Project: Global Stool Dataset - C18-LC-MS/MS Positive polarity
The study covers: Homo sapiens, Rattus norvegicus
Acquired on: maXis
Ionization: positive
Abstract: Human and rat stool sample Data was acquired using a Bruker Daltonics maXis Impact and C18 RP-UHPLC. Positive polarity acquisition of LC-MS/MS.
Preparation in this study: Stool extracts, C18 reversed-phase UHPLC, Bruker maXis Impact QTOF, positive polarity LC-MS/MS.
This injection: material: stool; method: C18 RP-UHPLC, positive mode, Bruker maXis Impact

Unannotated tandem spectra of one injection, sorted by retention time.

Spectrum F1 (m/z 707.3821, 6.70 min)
very strong (> 60 %): 707.3788,180.1052 | strong (25–60 %): 457.2060,168.1048,582.2983,126.0945,470.2832,292.1270,595.3680,129.1041

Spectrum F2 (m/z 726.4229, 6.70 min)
very strong (> 60 %): 309.1521 | strong (25–60 %): 180.1059 | medium (5–25 %): 310.1548,434.2398,181.1105,422.2414,432.2566,297.1520,162.0961,305.1924

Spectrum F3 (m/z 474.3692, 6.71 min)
very strong (> 60 %): 180.1052,273.2259 | strong (25–60 %): 147.1194,168.1044,414.3431,161.1354,163.1502,411.3387,189.1682,120.0832

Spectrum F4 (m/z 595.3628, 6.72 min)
very strong (> 60 %): 180.1053 | strong (25–60 %): 470.2754,345.1880,303.1753,595.3609 | medium (5–25 %): 181.1084,471.2786,346.1924,305.1908,166.0903

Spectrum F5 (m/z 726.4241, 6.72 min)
very strong (> 60 %): 309.1515,180.1051 | medium (5–25 %): 310.1533,434.2374,422.2398,162.0934,181.1093,432.2567,297.1513 | weak (≤ 5 %): 423.2423

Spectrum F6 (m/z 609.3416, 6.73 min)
very strong (> 60 %): 168.1051,180.1057,484.2529,293.1923,303.2018 | strong (25–60 %): 150.0944,485.2612,317.1580,468.2559,181.1086

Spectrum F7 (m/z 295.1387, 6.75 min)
very strong (> 60 %): 121.0675,107.0515 | strong (25–60 %): 147.0835,149.0637 | medium (5–25 %): 103.0565,173.0650,122.0716,108.0556,145.0698,187.0781

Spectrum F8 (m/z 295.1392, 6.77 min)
very strong (> 60 %): 107.0523,121.0674 | medium (5–25 %): 147.0834,103.0565,173.0626,149.0625,108.0545,187.0794,145.0688,122.0713

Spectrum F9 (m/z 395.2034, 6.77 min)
very strong (> 60 %): 289.1607 | strong (25–60 %): 229.1383,107.0519 | medium (5–25 %): 230.1424,290.1641,152.0737,272.1295,273.1330,243.1512,155.0737

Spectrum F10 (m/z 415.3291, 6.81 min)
very strong (> 60 %): 230.1242,242.1231,288.1309 | strong (25–60 %): 355.2165,161.1367,184.1189,131.0914,398.3485,225.1691,133.1015

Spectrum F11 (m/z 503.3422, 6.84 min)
very strong (> 60 %): 255.1904 | strong (25–60 %): 256.1891,180.1042 | medium (5–25 %): 187.1534,159.1200,163.0924,151.1112,379.2702,501.3307,282.1427

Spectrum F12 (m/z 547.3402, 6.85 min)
very strong (> 60 %): 422.2522 | strong (25–60 %): 255.1542,423.2549,547.3403 | medium (5–25 %): 256.1565 | weak (≤ 5 %): 424.2567,180.1035,545.3621

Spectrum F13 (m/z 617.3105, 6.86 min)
very strong (> 60 %): 180.1052 | strong (25–60 %): 181.1091,430.2223,432.2394,164.0714,311.1451,146.0654,168.1067,299.1429,285.1620

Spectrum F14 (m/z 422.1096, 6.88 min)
very strong (> 60 %): 286.0326 | strong (25–60 %): 295.1494,288.0294 | medium (5–25 %): 166.0896,287.0357,258.0374,296.1524,318.0592,130.0676,180.1047

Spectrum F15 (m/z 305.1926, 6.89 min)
very strong (> 60 %): 149.0974,180.1049 | medium (5–25 %): 138.0920,150.0989,181.1076,122.1001,136.1159,203.1512,139.0983,166.0891

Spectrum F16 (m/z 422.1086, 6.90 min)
very strong (> 60 %): 286.0327 | strong (25–60 %): 295.1499,288.0293 | medium (5–25 %): 258.0364,318.0585,287.0350,166.0884,296.1516,130.0686,259.0395

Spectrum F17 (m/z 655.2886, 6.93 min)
very strong (> 60 %): 655.2896 | weak (≤ 5 %): 180.1051,596.2735,168.1057,523.2358,597.2857,210.1184,126.0909,238.1478,181.1116

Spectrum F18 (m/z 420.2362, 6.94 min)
very strong (> 60 %): 295.1496 | strong (25–60 %): 166.0885 | medium (5–25 %): 296.1534,130.0670,286.0300,180.1057 | weak (≤ 5 %): 167.0925,277.1344

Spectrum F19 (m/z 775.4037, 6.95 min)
very strong (> 60 %): 180.1040,483.2191 | strong (25–60 %): 358.1339,168.1031,314.1457,155.0740,129.1090 | medium (5–25 %): 359.1384,593.3518,136.0787

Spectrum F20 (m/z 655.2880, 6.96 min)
very strong (> 60 %): 655.2888 | medium (5–25 %): 180.1057 | weak (≤ 5 %): 596.2711,238.1103,155.0623,293.1886,143.0948,345.1846,544.3870,337.1597

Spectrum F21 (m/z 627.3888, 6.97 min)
very strong (> 60 %): 210.1163 | strong (25–60 %): 192.1054,335.2032 | medium (5–25 %): 180.1056,211.1205,193.1098,150.0950,336.2063,126.0959

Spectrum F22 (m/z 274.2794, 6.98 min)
very strong (> 60 %): 274.2789 | medium (5–25 %): 256.2669,102.0940 | weak (≤ 5 %): 230.2499,212.2447,106.0891,240.7629,134.0247,238.0870,136.9888

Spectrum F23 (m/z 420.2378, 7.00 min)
very strong (> 60 %): 130.0679 | strong (25–60 %): 168.1053,180.1051 | medium (5–25 %): 295.1497,293.1926,131.0715,150.0952,286.0328 | weak (≤ 5 %): 108.0826,233.1673

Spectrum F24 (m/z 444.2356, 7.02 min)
very strong (> 60 %): 444.2346,315.1738 | strong (25–60 %): 202.0874 | medium (5–25 %): 148.0759,316.1778,319.1481,327.1730,130.0669,180.1044,203.0888

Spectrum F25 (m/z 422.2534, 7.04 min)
very strong (> 60 %): 130.0682 | strong (25–60 %): 168.1056,180.1057 | medium (5–25 %): 131.0711,293.1913 | weak (≤ 5 %): 108.0835,150.0936

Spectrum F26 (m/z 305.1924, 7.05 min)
very strong (> 60 %): 180.1053 | medium (5–25 %): 138.0955,181.1069,121.0892,120.0818,136.1149,162.0944,134.0959,185.1342,121.0668

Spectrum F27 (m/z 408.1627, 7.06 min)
very strong (> 60 %): 263.0864 | strong (25–60 %): 281.0983 | medium (5–25 %): 309.0916,264.0900,291.0799,408.1609,235.0901,207.0912,282.0979 | weak (≤ 5 %): 206.0876

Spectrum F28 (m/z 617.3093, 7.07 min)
very strong (> 60 %): 148.0782 | strong (25–60 %): 166.0891,301.1596 | medium (5–25 %): 180.1045,273.1636,167.0909,291.1735,283.1501,149.0805,302.1606

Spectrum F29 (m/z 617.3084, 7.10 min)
very strong (> 60 %): 148.0780 | strong (25–60 %): 166.0887,180.1033,301.1594 | medium (5–25 %): 315.1741,615.1902,303.1715,273.1630,168.1038,202.0879

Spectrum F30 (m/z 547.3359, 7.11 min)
very strong (> 60 %): 422.2497 | strong (25–60 %): 255.1538,423.2561,180.1035,168.1037,545.3533 | medium (5–25 %): 300.1882,256.1591,271.1449,529.4022

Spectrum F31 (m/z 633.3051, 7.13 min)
very strong (> 60 %): 285.1661,464.2248,446.2138 | strong (25–60 %): 180.1040,311.1418,166.0886,465.2295,299.1459 | medium (5–25 %): 447.2181,255.1532

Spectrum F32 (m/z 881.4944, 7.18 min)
very strong (> 60 %): 464.2256,589.3094 | strong (25–60 %): 881.4984,465.2294,590.3165,180.1052 | medium (5–25 %): 579.2772,155.0745,347.1594,301.1614

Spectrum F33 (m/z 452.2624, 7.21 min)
very strong (> 60 %): 160.0779 | medium (5–25 %): 161.0807,180.1048,130.0688,168.1042,132.0838

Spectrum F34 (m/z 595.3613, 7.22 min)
very strong (> 60 %): 180.1046 | strong (25–60 %): 470.2745,595.3560,345.1859 | medium (5–25 %): 305.1908,181.1094,471.2742,166.0887,303.1746,346.1906

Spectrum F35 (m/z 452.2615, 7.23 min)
very strong (> 60 %): 160.0784 | medium (5–25 %): 132.0829,130.0661,161.0821,180.1034,293.1947,181.1083,168.1022,147.1202,105.0733

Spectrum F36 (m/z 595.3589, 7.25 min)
very strong (> 60 %): 180.1042 | strong (25–60 %): 470.2708 | medium (5–25 %): 345.1878,595.3587,181.1075,303.1743,471.2740,305.1907,301.1626,126.0945

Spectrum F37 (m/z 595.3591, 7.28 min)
very strong (> 60 %): 180.1046 | medium (5–25 %): 470.2735,299.1796,595.3591,303.1714,181.1082,345.1863,301.1600,259.1859,347.1639

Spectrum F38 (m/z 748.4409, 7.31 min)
very strong (> 60 %): 180.1045,456.2581 | strong (25–60 %): 331.1707 | medium (5–25 %): 457.2567,305.1926,181.1079,155.0711,166.0902,332.1743,126.0915

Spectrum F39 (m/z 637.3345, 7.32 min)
very strong (> 60 %): 345.1513 | medium (5–25 %): 346.1545,180.1050,347.1528

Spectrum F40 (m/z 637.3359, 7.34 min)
very strong (> 60 %): 345.1501 | medium (5–25 %): 180.1044,346.1546,347.1521

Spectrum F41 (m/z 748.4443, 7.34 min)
very strong (> 60 %): 180.1058,456.2583 | strong (25–60 %): 331.1707 | medium (5–25 %): 457.2592,181.1084,305.1938,168.1040,332.1759,166.0953,415.2861

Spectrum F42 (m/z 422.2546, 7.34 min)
very strong (> 60 %): 130.0678 | strong (25–60 %): 180.1059,168.1058 | medium (5–25 %): 169.1073,131.0714,293.1879,295.1508,181.1038,257.1743,296.1487

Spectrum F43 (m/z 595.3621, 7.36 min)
very strong (> 60 %): 180.1059 | strong (25–60 %): 303.1760 | medium (5–25 %): 181.1087,470.2760,304.1790 | weak (≤ 5 %): 345.1876,305.1909

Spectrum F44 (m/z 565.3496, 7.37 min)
very strong (> 60 %): 180.1055 | strong (25–60 %): 291.1762,122.1001,273.1644,150.0954,136.1141 | medium (5–25 %): 181.1080,261.1740,120.0825,563.3717

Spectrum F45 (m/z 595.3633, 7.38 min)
very strong (> 60 %): 180.1061 | medium (5–25 %): 303.1770,181.1089,470.2742 | weak (≤ 5 %): 304.1797,305.1905,345.1883

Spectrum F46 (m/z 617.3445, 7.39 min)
very strong (> 60 %): 313.1584,202.0875,325.1594 | strong (25–60 %): 315.1734,617.3458 | medium (5–25 %): 314.1601,148.0760,180.1057,329.1038,316.1760

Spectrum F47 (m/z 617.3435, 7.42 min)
very strong (> 60 %): 313.1585,202.0872 | strong (25–60 %): 315.1732,325.1591,617.3431 | medium (5–25 %): 327.1735,314.1620,180.1059,326.1615,316.1779

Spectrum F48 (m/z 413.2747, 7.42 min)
very strong (> 60 %): 413.2740 | medium (5–25 %): 135.1187,271.2116,147.1230,145.1076,215.1869,91.0527,137.1312,159.0830,151.1139

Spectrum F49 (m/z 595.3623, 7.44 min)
very strong (> 60 %): 180.1061 | medium (5–25 %): 303.1768,181.1086,305.1915

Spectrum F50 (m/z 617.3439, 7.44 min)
very strong (> 60 %): 315.1741,202.0872 | strong (25–60 %): 327.1743 | medium (5–25 %): 313.1578,148.0763,316.1764,325.1581,617.3439,180.1055,203.0907

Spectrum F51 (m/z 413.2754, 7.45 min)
very strong (> 60 %): 413.2734 | strong (25–60 %): 145.1046,411.2603,121.1025,169.1033,180.1058,109.1022,269.1485 | medium (5–25 %): 258.2293,166.0926

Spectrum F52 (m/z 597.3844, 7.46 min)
very strong (> 60 %): 180.1102 | strong (25–60 %): 181.1098,305.1944 | medium (5–25 %): 126.0944,306.1966

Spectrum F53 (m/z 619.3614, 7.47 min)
very strong (> 60 %): 315.1750,202.0883 | strong (25–60 %): 327.1750 | medium (5–25 %): 180.1055,316.1782,619.3610,148.0760,203.0916,328.1784 | weak (≤ 5 %): 349.1499

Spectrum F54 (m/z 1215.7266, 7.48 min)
very strong (> 60 %): 619.3629 | strong (25–60 %): 315.1754,620.3644 | medium (5–25 %): 327.1752,621.3659,316.1779 | weak (≤ 5 %): 202.0882

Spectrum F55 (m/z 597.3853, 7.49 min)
very strong (> 60 %): 180.1101,181.1096 | strong (25–60 %): 305.1942 | medium (5–25 %): 126.0945,306.1958 | weak (≤ 5 %): 182.1115,138.0944

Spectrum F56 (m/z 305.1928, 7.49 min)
very strong (> 60 %): 180.1059 | strong (25–60 %): 138.0936 | medium (5–25 %): 162.1033,167.1171,235.1484,120.0860,217.1244,161.1330,303.0586,124.0884

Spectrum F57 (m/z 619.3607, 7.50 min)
very strong (> 60 %): 315.1748,202.0880 | strong (25–60 %): 327.1747 | medium (5–25 %): 316.1774,180.1051,619.3602,148.0760,328.1779,203.0905

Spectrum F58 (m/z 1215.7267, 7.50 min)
very strong (> 60 %): 619.3618 | strong (25–60 %): 315.1750,620.3638 | medium (5–25 %): 327.1747,621.3654,316.1776,202.0877

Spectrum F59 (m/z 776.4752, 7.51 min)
very strong (> 60 %): 180.1054,484.2914 | strong (25–60 %): 485.2937,359.2035 | medium (5–25 %): 181.1075,305.1918,486.2959,360.2072 | weak (≤ 5 %): 303.1750

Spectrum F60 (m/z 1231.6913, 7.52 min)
very strong (> 60 %): 635.3242 | strong (25–60 %): 1231.6865,636.3290,510.2390 | medium (5–25 %): 456.2241,511.2417,155.0719,349.1491,633.3073,457.2300

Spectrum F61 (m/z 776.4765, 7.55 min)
very strong (> 60 %): 180.1058,484.2916 | medium (5–25 %): 485.2929,359.2039,305.1922,181.1089,303.1750,486.2984,360.2067

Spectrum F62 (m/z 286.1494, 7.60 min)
very strong (> 60 %): 201.0580 | strong (25–60 %): 135.0469,115.0563,171.0475 | medium (5–25 %): 143.0521,202.0603,159.0492,173.0621,286.1485,144.0551

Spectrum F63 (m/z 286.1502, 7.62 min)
very strong (> 60 %): 201.0589 | strong (25–60 %): 135.0470,171.0472,143.0518,115.0567 | medium (5–25 %): 286.1485,173.0628,202.0623,159.0468 | weak (≤ 5 %): 172.0503

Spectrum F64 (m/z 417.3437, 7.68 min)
very strong (> 60 %): 381.3194,211.1520,255.2108,133.1022,159.1190,107.0889,161.1360,209.1368,357.2862 | strong (25–60 %): 415.2875

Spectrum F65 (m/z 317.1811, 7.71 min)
very strong (> 60 %): 179.0738 | strong (25–60 %): 133.0674,317.1812,162.0697,134.0751 | medium (5–25 %): 161.0622,219.1044,151.0768,180.0773,175.1158

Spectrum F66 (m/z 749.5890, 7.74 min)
very strong (> 60 %): 357.2859 | strong (25–60 %): 358.2891,357.1752,180.1052 | medium (5–25 %): 456.2615,164.0723,263.2096,339.2766,359.2887,243.2139

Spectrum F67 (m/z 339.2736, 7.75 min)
very strong (> 60 %): 180.1060 | strong (25–60 %): 206.0537,224.0651 | medium (5–25 %): 181.1062,135.1184,133.0997,136.1131,165.0959,337.2512,222.1236

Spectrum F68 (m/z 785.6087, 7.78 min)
very strong (> 60 %): 357.2867 | strong (25–60 %): 358.2901 | medium (5–25 %): 339.2745,375.2982 | weak (≤ 5 %): 161.1339,340.2786,359.2915,135.1196

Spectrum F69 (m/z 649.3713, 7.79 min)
very strong (> 60 %): 617.3405 | strong (25–60 %): 315.1729,202.0878,492.2558,618.3390,180.1053,313.1613 | medium (5–25 %): 316.1763,325.1589,327.1727

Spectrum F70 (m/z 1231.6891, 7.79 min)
very strong (> 60 %): 635.3240,155.0749 | strong (25–60 %): 1231.6857,636.3266,510.2373,199.0999,205.1085 | medium (5–25 %): 456.2178,173.0829,367.1644

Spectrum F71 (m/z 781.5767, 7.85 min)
very strong (> 60 %): 373.2827,355.2716 | strong (25–60 %): 309.2648,391.2935 | medium (5–25 %): 374.2850,356.2744,337.2597,310.2676,392.2961 | weak (≤ 5 %): 338.2627

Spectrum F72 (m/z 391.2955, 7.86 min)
very strong (> 60 %): 309.2652,145.1047 | strong (25–60 %): 355.2715,199.1523 | medium (5–25 %): 215.1838,149.1356,337.2596,213.1683,201.1679,147.1198

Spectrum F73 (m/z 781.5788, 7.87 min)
very strong (> 60 %): 373.2822,355.2713 | strong (25–60 %): 309.2648,391.2935,374.2852 | medium (5–25 %): 356.2746,337.2603,310.2679,392.2956,338.2631

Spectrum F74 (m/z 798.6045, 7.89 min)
very strong (> 60 %): 391.2927,373.2811 | strong (25–60 %): 413.2748,355.2704,309.2631 | medium (5–25 %): 392.2961,374.2850,337.2601,356.2719,409.1844

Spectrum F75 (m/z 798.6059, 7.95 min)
very strong (> 60 %): 413.2756,411.2585 | strong (25–60 %): 373.2805,391.2915 | medium (5–25 %): 355.2691,374.2853,392.2965,309.2620,412.2598,371.2667

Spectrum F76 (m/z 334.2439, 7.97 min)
very strong (> 60 %): 334.2441 | strong (25–60 %): 123.0463 | medium (5–25 %): 149.0650,112.0778,107.0834 | weak (≤ 5 %): 224.2048,154.1246,228.1091,138.0376,145.0728

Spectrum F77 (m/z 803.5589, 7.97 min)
very strong (> 60 %): 411.2596,413.2748 | strong (25–60 %): 412.2634,414.2783 | medium (5–25 %): 415.2790

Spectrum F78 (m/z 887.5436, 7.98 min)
very strong (> 60 %): 180.1064,430.2775,595.3591,470.2740 | strong (25–60 %): 303.1750,305.1923,596.3649,431.2809 | medium (5–25 %): 468.2576,597.3647

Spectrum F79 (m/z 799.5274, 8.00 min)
very strong (> 60 %): 411.2597 | strong (25–60 %): 412.2627 | medium (5–25 %): 413.2736 | weak (≤ 5 %): 414.2772,371.2648

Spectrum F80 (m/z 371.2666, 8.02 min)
very strong (> 60 %): 268.2679 | strong (25–60 %): 147.1190 | medium (5–25 %): 269.2733,145.1043,199.1512,325.2577,213.1697,105.0735,159.1210,149.1342

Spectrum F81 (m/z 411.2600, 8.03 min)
very strong (> 60 %): 411.2590 | medium (5–25 %): 119.0887,167.0874,149.1363,145.1033,147.1251,95.0542,155.0726,121.1039,319.2496

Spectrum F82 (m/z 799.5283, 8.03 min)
very strong (> 60 %): 411.2596 | strong (25–60 %): 413.2738 | medium (5–25 %): 412.2617,373.2783,414.2792,391.2960,389.2816,180.1064 | weak (≤ 5 %): 371.2694,372.2719

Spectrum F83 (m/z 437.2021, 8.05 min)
very strong (> 60 %): 437.2010 | medium (5–25 %): 161.1346,191.1455,303.1278,341.2047,149.1373,265.1620,267.1769,137.0622,187.0726

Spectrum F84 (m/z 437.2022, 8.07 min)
very strong (> 60 %): 437.2026 | medium (5–25 %): 159.1180,149.0959,135.1174,215.1853,131.0874,157.1042,121.1066,181.1034,187.1131

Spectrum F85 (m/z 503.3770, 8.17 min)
very strong (> 60 %): 503.3760,203.1811 | strong (25–60 %): 337.2778,501.3648,217.1216,166.0931,485.3797,307.2133,123.1247,133.1023

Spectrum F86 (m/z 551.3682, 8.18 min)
very strong (> 60 %): 180.1053 | medium (5–25 %): 136.1147,259.1864,299.1811,181.1096,549.3270,259.1279,306.1898,134.0997,509.3415

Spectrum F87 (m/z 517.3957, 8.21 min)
very strong (> 60 %): 517.3966 | strong (25–60 %): 487.3899 | medium (5–25 %): 119.0897,135.0830,180.1091,515.3779,499.3189,413.2837,279.1594,514.3751

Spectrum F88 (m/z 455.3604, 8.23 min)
very strong (> 60 %): 413.2753,135.1192 | strong (25–60 %): 191.1816,119.0876,201.1660,147.1181,163.1530,199.1494,414.2755,121.1036

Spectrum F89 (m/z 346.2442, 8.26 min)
very strong (> 60 %): 123.0473,346.2459 | strong (25–60 %): 149.0633,107.0491,179.1488,163.0748,179.1835,119.0872 | medium (5–25 %): 273.1512,175.0805

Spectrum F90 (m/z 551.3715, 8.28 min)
very strong (> 60 %): 180.1053,136.1150 | strong (25–60 %): 259.1856,181.1097 | medium (5–25 %): 426.2825,260.1871,301.1980,124.0786,137.1172,303.1758

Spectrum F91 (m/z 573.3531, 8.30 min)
very strong (> 60 %): 202.0876,315.1741 | strong (25–60 %): 327.1746,146.0587 | medium (5–25 %): 148.0760,162.1137,168.1067,203.0902,281.1684,316.1783

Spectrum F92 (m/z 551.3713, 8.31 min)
very strong (> 60 %): 180.1055 | strong (25–60 %): 136.1149,259.1860 | medium (5–25 %): 181.1082,426.2821,260.1869,301.1977,137.1176,124.0773,427.2908

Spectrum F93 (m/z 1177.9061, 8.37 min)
very strong (> 60 %): 357.2878 | medium (5–25 %): 358.2898,375.2975,785.6083,339.2749,786.6125 | weak (≤ 5 %): 376.2997

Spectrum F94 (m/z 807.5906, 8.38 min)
very strong (> 60 %): 415.2907 | strong (25–60 %): 416.2936 | medium (5–25 %): 433.3011,357.2850

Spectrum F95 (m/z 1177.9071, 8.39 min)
very strong (> 60 %): 357.2872 | medium (5–25 %): 358.2893,375.2973,785.6093,339.2756 | weak (≤ 5 %): 376.3006

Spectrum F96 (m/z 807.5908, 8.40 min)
very strong (> 60 %): 415.2906 | strong (25–60 %): 416.2943 | medium (5–25 %): 433.3023,413.2730,357.2866 | weak (≤ 5 %): 417.2944

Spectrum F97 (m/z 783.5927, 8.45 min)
very strong (> 60 %): 357.2863 | strong (25–60 %): 355.2706,358.2888 | medium (5–25 %): 373.2818,337.2593,356.2743,339.2732,374.2834,375.2932,215.1835

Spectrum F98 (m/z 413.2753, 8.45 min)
very strong (> 60 %): 413.2744 | medium (5–25 %): 119.0874,357.2869,355.2721,133.1077,195.1388,107.0873,411.2596,135.1199,168.1044

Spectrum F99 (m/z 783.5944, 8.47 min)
very strong (> 60 %): 357.2864 | medium (5–25 %): 358.2884,355.2697,373.2800,339.2756,337.2574,356.2768,375.2952 | weak (≤ 5 %): 374.2852

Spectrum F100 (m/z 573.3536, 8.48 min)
very strong (> 60 %): 315.1747,202.0873 | strong (25–60 %): 327.1738,148.0756,573.3528 | medium (5–25 %): 146.0596,203.0899,281.1660,316.1777,328.1765
